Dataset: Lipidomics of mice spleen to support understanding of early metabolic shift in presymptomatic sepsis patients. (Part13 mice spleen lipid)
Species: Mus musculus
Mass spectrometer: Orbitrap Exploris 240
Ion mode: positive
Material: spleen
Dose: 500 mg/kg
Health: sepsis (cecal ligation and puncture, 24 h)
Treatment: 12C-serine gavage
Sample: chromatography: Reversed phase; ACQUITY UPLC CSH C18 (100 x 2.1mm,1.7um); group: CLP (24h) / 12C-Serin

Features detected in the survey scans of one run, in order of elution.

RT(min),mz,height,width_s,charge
8.91,777.563,4.9e5,11,1
8.93,797.616,2.0e6,14,-
8.93,1149.215,1.1e6,11,1
8.93,817.591,1.1e6,13,1
8.93,968.258,5.0e5,6,1
8.93,1087.144,4.6e5,10,1
8.94,1146.217,1.9e6,10,1
8.94,1165.229,1.6e6,10,-
8.94,913.199,8.6e5,7,-
8.94,984.238,7.3e5,12,-
8.94,1125.101,5.6e5,10,1
8.94,800.559,5.2e5,10,1
8.94,915.197,4.6e5,7,1
8.94,1239.156,4.5e5,8,1
8.96,1132.201,4.0e6,10,1
8.96,816.588,2.2e6,12,-
8.96,1089.143,6.1e5,7,1
8.97,1148.216,1.9e6,10,-
8.97,886.632,1.8e6,8,1
8.97,1166.229,7.9e5,9,1
8.97,768.494,7.5e5,10,-
8.97,830.462,5.8e5,10,1
8.98,746.509,3.4e6,9,1
8.98,762.477,1.0e6,10,1
8.98,798.602,8.1e5,17,1
8.98,704.211,6.3e5,74,-
8.98,371.240,6.1e5,12,-
8.99,820.621,4.1e6,21,1
8.99,832.584,2.0e6,9,1
8.99,1448.048,1.5e6,7,1
9.01,753.585,1.1e6,8,-
9.03,848.557,4.5e5,7,1
9.04,957.280,2.1e6,8,1
9.04,1102.264,1.6e6,15,-
9.04,1100.268,1.5e6,15,-
9.04,1072.235,1.5e6,9,1
9.04,766.574,1.0e6,10,1
9.04,956.154,8.6e5,10,-
9.04,1089.250,5.3e5,5,1
9.05,982.312,3.8e6,9,1
9.05,803.163,1.2e6,9,1
9.05,1086.250,7.8e5,7,1
9.06,954.281,4.6e6,8,1
9.06,947.179,9.5e5,8,1
9.06,933.201,8.1e5,7,1
9.06,972.295,4.7e5,7,1
9.07,909.227,2.3e6,9,-
9.07,968.296,2.1e6,8,1
9.07,801.161,1.7e6,9,-
9.07,908.239,1.4e6,9,-
9.07,931.203,6.6e5,7,-
9.07,754.591,5.2e5,9,-
9.07,872.556,4.8e5,8,1
9.08,714.250,5.8e6,9,1
9.08,856.583,1.4e6,10,1
9.08,1074.294,1.2e6,10,-
9.08,886.342,1.1e6,7,1
9.08,954.154,8.3e5,10,1
9.08,932.198,7.8e5,7,-
9.08,536.201,4.9e5,10,-
9.09,910.221,3.4e6,10,1
9.09,1101.268,1.9e6,12,-
9.09,802.162,1.7e6,9,-
9.09,1075.293,1.4e6,10,1
9.09,971.297,1.1e6,8,-
9.09,702.212,1.0e6,61,-
9.09,1475.068,4.6e5,5,-
9.10,1458.087,1.2e6,8,1
9.10,1103.263,9.5e5,14,1
9.13,807.661,1.2e6,11,1
9.13,386.762,7.4e5,12,-
9.13,886.511,5.9e5,11,-
9.13,823.634,5.4e5,11,-
9.14,734.638,6.0e6,11,1
9.14,734.655,5.7e6,10,1
9.14,754.541,2.8e6,9,1
9.14,768.552,1.6e6,10,1
9.14,860.614,1.4e6,11,-
9.14,1050.202,9.4e5,14,-
9.14,792.554,8.2e5,9,1
9.14,834.499,4.5e5,14,-
9.14,1060.239,4.4e5,13,1
9.15,1128.815,8.0e5,7,-
9.16,818.524,1.9e6,10,1
9.16,203.086,1.3e6,11,-
9.16,1146.328,1.1e6,7,2
9.16,1120.323,1.1e6,7,2
9.16,703.215,8.3e5,80,-
9.16,1123.332,6.8e5,7,2
9.17,202.078,6.0e6,11,1
9.17,1484.104,2.7e6,8,1
9.17,754.046,1.6e6,7,-
9.17,1490.114,1.1e6,7,1
9.17,861.619,9.9e5,9,-
9.17,654.210,7.5e5,11,-
9.17,825.545,7.2e5,11,-
9.17,788.038,7.0e5,8,-
9.17,814.512,6.5e5,11,-
9.17,802.542,5.0e5,7,-
9.18,773.529,3.9e6,11,1
9.18,745.558,1.6e6,8,2
9.18,757.052,1.6e6,9,-
9.18,1112.338,1.2e6,7,1
9.18,1129.316,6.4e5,7,-
9.18,655.213,5.9e5,8,-
9.18,1185.310,5.2e5,5,2
9.18,762.032,5.0e5,9,-
9.19,1479.123,5.0e5,5,2
9.19,1163.307,4.8e5,10,-
9.20,893.541,6.8e5,11,-
9.20,1154.817,6.4e5,7,2
9.20,822.626,6.2e5,7,-
9.20,787.539,5.2e5,8,1
9.21,1112.838,1.7e6,7,1
9.21,735.641,1.5e6,5,-
9.21,824.543,1.1e6,13,-
9.21,759.569,1.1e6,15,-
9.21,890.530,7.6e5,12,-
9.21,841.527,6.2e5,13,1
9.21,761.533,5.9e5,9,-
9.21,762.544,4.7e5,12,-
9.21,387.263,4.6e5,12,-
9.22,837.618,3.5e6,17,1
9.22,918.523,6.5e5,13,-
9.23,840.575,4.6e6,10,1
9.25,490.425,8.8e5,8,1
9.26,594.244,5.8e6,9,1
9.26,792.588,9.4e5,8,-
9.26,952.247,5.8e5,8,1
9.29,950.248,9.1e5,7,1
9.30,563.467,6.5e5,7,1
9.32,821.206,9.6e5,8,-
9.33,822.202,9.0e5,8,1
9.33,1215.745,6.7e5,8,1
9.33,636.555,4.7e5,7,1
9.34,1194.818,9.4e5,10,1
9.38,862.633,9.0e5,11,1
9.40,761.239,3.4e6,12,1
9.40,776.559,2.1e6,16,1
9.40,952.305,6.9e5,12,-
9.40,953.304,6.7e5,14,-
9.40,1135.198,6.3e5,10,-
9.41,799.545,1.9e6,11,1
9.41,701.531,1.3e6,10,-
9.41,727.546,1.0e6,12,1
9.41,707.579,6.8e5,8,-
9.43,760.238,4.5e6,12,-
9.44,834.220,6.0e6,8,1
9.44,798.542,4.0e6,12,-
9.44,700.528,2.9e6,10,-
9.44,850.556,9.5e5,14,-
9.44,890.280,8.2e5,8,1
9.44,845.539,7.2e5,16,-
9.45,1163.233,1.3e6,12,1
9.45,706.573,1.1e6,10,-
9.45,944.539,6.0e5,7,1
9.46,984.238,1.3e6,14,-
9.46,916.547,6.5e5,10,-
9.46,783.067,6.5e5,11,-
9.48,726.543,2.2e6,10,-
9.48,844.536,1.3e6,14,-
9.48,1133.203,1.3e6,11,1
9.48,771.573,6.3e5,8,2
9.48,854.247,5.7e5,17,-
9.49,1160.234,1.9e6,10,1
9.49,203.081,9.9e5,10,-
9.49,851.557,5.3e5,11,-
9.49,782.612,4.8e5,6,-
9.49,682.542,4.8e5,5,-
9.50,203.086,1.5e6,12,-
9.50,757.621,1.2e6,8,-
9.50,985.237,1.2e6,12,1
9.50,833.673,1.2e6,9,1
9.50,779.560,1.1e6,7,2
9.50,813.551,8.4e5,8,-
9.50,818.640,5.3e5,13,1
9.50,912.527,5.1e5,12,-
9.50,1064.214,5.0e5,14,-
9.50,1146.215,5.0e5,5,-
9.51,429.089,9.1e5,7,-
9.51,399.770,7.9e5,12,-
9.51,1110.166,7.2e5,10,-
9.51,759.224,5.1e5,11,-
9.51,1149.305,4.6e5,6,1
9.52,892.214,4.8e6,11,1
9.52,864.266,4.5e6,8,1
9.52,804.160,1.6e6,9,1
9.52,821.380,1.2e6,5,-
9.52,878.339,9.1e5,10,-
9.52,204.573,8.7e5,9,-
9.52,415.037,7.8e5,8,-
9.52,844.294,5.5e5,10,-
9.52,1077.286,5.5e5,10,1
9.52,205.072,5.5e5,10,-
9.52,301.058,4.4e5,9,-
9.53,741.194,5.0e6,8,-
9.53,932.201,1.6e6,11,-
9.53,845.292,1.1e6,10,-
9.53,909.233,1.1e6,12,-
9.53,503.107,1.1e6,8,-
9.53,445.120,9.7e5,8,-
9.53,204.567,5.2e5,10,-
9.54,954.281,5.4e6,12,1
9.54,891.212,5.2e6,12,-
9.54,860.329,5.2e6,8,1
9.54,742.196,4.2e6,8,1
9.54,819.199,2.7e6,4,-
9.54,820.196,2.4e6,7,1
9.54,968.295,2.4e6,12,-
9.54,969.298,2.4e6,12,1
9.54,355.070,2.0e6,9,1
9.54,947.180,1.9e6,11,-
9.54,859.306,1.3e6,8,-
9.54,934.202,1.2e6,10,-
9.54,910.228,1.1e6,14,-
9.54,803.256,9.8e5,7,1
9.54,950.179,8.8e5,12,-
9.54,281.051,8.2e5,8,-
9.54,832.294,7.7e5,10,-
9.54,833.295,7.4e5,10,-
9.54,758.222,7.3e5,8,-
9.54,908.241,7.2e5,12,-
9.54,204.823,6.2e5,10,2
9.54,519.139,6.0e5,5,-
9.54,308.026,5.4e5,4,-
9.54,798.597,5.1e5,11,-
9.55,874.343,6.9e6,8,1
9.55,299.062,2.9e6,8,1
9.55,820.379,2.6e6,9,-
9.55,359.028,1.7e6,8,1
9.55,783.637,1.5e6,12,-
9.55,360.363,7.8e5,12,-
9.55,834.294,6.6e5,10,-
9.55,504.109,6.4e5,8,-
9.55,227.450,5.4e5,6,-
9.56,819.177,3.7e6,9,1
9.56,839.210,2.3e6,9,1
9.56,820.359,2.1e6,8,-
9.56,820.408,1.1e6,9,-
9.56,268.979,8.6e5,9,-
9.56,285.010,8.3e5,6,-
9.56,762.551,7.1e5,6,-
9.56,225.043,5.4e5,5,-
9.56,611.151,5.2e5,7,-
9.57,801.161,3.8e6,11,1
9.57,933.202,1.6e6,9,-
9.57,949.179,1.6e6,10,-
9.57,911.223,1.2e6,10,-
9.57,754.567,5.4e5,13,-
9.58,372.102,5.7e5,3,-
9.58,1030.298,4.9e5,7,-
9.59,931.197,1.6e6,10,-
9.59,948.178,1.6e6,10,-
9.59,967.228,5.0e5,2,-
9.59,1062.215,4.7e5,12,1
9.61,1044.203,4.5e6,13,1
9.61,784.641,7.7e5,10,-
9.61,901.183,7.3e5,10,-
9.61,1032.171,6.4e5,20,-
9.61,965.230,6.3e5,8,-
9.61,983.246,5.5e5,10,-
9.62,752.559,2.9e6,14,1
9.62,1047.202,2.7e6,14,1
9.62,936.305,1.9e6,9,1
9.62,1057.331,9.7e5,10,1
9.62,1056.331,8.6e5,9,-
9.62,875.182,5.5e5,11,-
9.63,1000.268,5.1e6,10,1
9.63,1100.267,1.3e6,12,1
9.63,1028.298,5.2e5,7,1
9.64,1028.173,1.8e6,20,1
9.64,876.182,4.9e5,10,-
9.69,611.609,3.4e6,8,1
9.69,733.593,5.5e5,15,-
9.70,560.502,6.5e6,8,1
9.70,768.554,6.0e6,11,1
9.70,863.636,5.6e5,8,-
9.71,1098.013,1.1e6,5,1
9.73,790.561,3.7e6,12,1
9.73,576.475,2.1e6,7,1
9.73,732.590,9.1e5,14,-
9.73,1178.187,4.8e5,10,1
9.74,1132.201,2.0e6,10,1
9.74,1146.216,8.6e5,8,1
9.74,1005.255,7.7e5,16,-
9.75,1160.232,2.5e6,9,1
9.76,832.582,6.3e6,8,1
9.76,810.521,9.0e5,4,-
9.77,848.557,1.7e6,8,1
9.77,1180.188,5.8e5,12,1
9.78,814.536,1.4e6,10,1
9.78,952.301,6.4e5,15,-
9.79,808.584,2.1e6,10,1
9.79,929.266,1.5e6,8,1
9.79,720.549,8.4e5,8,1
9.79,778.577,8.0e5,10,-
9.79,907.242,6.9e5,10,-
9.79,824.557,6.2e5,9,1
9.79,894.554,4.9e5,12,1
9.79,1166.136,4.6e5,12,-
9.80,770.606,2.8e6,11,1
9.80,830.504,4.7e5,12,-
9.80,980.334,4.6e5,20,1
9.81,953.304,6.4e5,10,-
9.81,1197.221,4.6e5,11,1
9.82,1085.236,6.2e5,12,-
9.82,1165.137,5.6e5,8,-
9.82,883.689,5.2e5,9,1
9.83,880.160,1.9e6,13,-
9.83,882.158,5.3e5,12,-
9.83,1084.237,4.9e5,10,-
9.84,1194.220,4.9e5,15,-
9.86,890.283,5.2e6,10,1
9.86,877.160,4.0e6,14,1
9.86,920.202,3.7e6,8,1
9.86,902.137,1.9e6,9,1
9.86,862.252,1.4e6,7,1
9.86,910.205,1.3e6,10,-
9.86,909.201,1.0e6,9,-
9.87,908.198,9.7e5,9,-
9.87,896.301,8.9e5,9,-
9.87,896.093,8.4e5,5,-
9.87,895.301,8.2e5,9,-
9.88,881.160,1.1e6,10,-
9.88,1195.220,6.5e5,11,1
9.88,809.653,5.7e5,11,-
9.89,900.141,3.1e6,9,-
9.89,901.135,3.0e6,10,-
9.89,899.140,2.8e6,10,-
9.89,692.523,1.5e6,9,1
9.89,818.568,5.8e5,10,1
9.90,894.299,8.6e5,10,-
9.90,1065.133,5.7e5,10,1
9.90,1090.246,5.2e5,10,-
9.91,1086.245,1.1e6,12,1
9.91,820.622,5.9e5,15,-
9.93,1104.263,7.7e5,11,1
9.93,1067.133,6.5e5,11,1
9.94,815.214,3.7e6,10,1
9.94,852.250,2.2e6,20,1
9.94,1072.233,2.1e6,11,1
9.94,878.286,6.5e5,9,1
9.95,1100.266,2.0e6,12,1
9.95,1088.250,9.9e5,11,1
9.98,1103.266,1.3e6,11,-
9.98,796.621,1.1e6,19,1
10.00,936.306,1.1e6,14,1
10.04,938.305,8.6e5,14,1
10.04,878.241,4.8e5,10,1
10.06,1058.312,2.4e6,11,1
10.07,750.544,1.7e6,13,1
10.07,224.128,1.0e6,138,-
10.07,1023.176,5.2e5,10,1
10.09,1002.247,3.5e6,12,1
10.09,1031.280,1.9e6,14,1
10.09,733.622,4.8e5,11,-
10.09,955.288,4.5e5,10,-
10.10,760.238,4.2e6,11,1
10.13,1074.295,5.6e5,8,-
10.13,768.555,5.6e5,9,-
10.13,930.247,4.7e5,9,1
10.14,1040.300,4.5e6,10,-
10.14,1030.281,2.6e6,14,-
10.14,989.184,1.2e6,10,-
10.14,1076.293,5.5e5,12,1
10.14,550.218,4.6e5,8,1
10.15,1027.285,5.4e6,11,1
10.15,1011.252,1.3e6,8,-
10.15,1010.253,1.1e6,8,-
10.15,726.543,1.1e6,9,1
10.15,728.603,5.2e5,9,1
10.15,954.284,5.1e5,9,-
10.15,956.284,4.4e5,9,1
10.16,748.586,1.5e6,12,1
10.16,794.607,1.4e6,10,1
10.17,1041.300,4.3e6,10,1
10.17,991.185,2.1e6,10,1
10.17,967.211,1.5e6,9,1
10.17,1000.259,1.0e6,10,1
10.17,999.249,7.9e5,8,-
10.17,998.247,7.4e5,9,-
10.17,1075.297,5.9e5,9,-
10.17,1025.261,4.9e5,10,-
10.18,1026.284,6.0e6,11,-
10.18,1005.167,5.5e6,10,1
10.18,809.586,1.2e6,10,-
10.18,870.553,5.5e5,10,-
10.19,990.191,2.0e6,11,-
10.22,808.583,2.5e6,10,-
10.22,824.557,5.1e5,9,1
10.22,740.519,4.8e5,7,1
10.22,875.180,4.4e5,11,1
10.23,718.538,6.1e6,14,1
10.27,809.655,5.1e5,8,1
10.28,1255.186,4.5e5,16,-
10.29,1086.250,2.0e6,10,1
10.29,1071.218,6.8e5,9,-
10.29,862.631,5.6e5,13,1
10.29,1070.219,5.5e5,10,-
10.31,1072.234,4.9e6,9,1
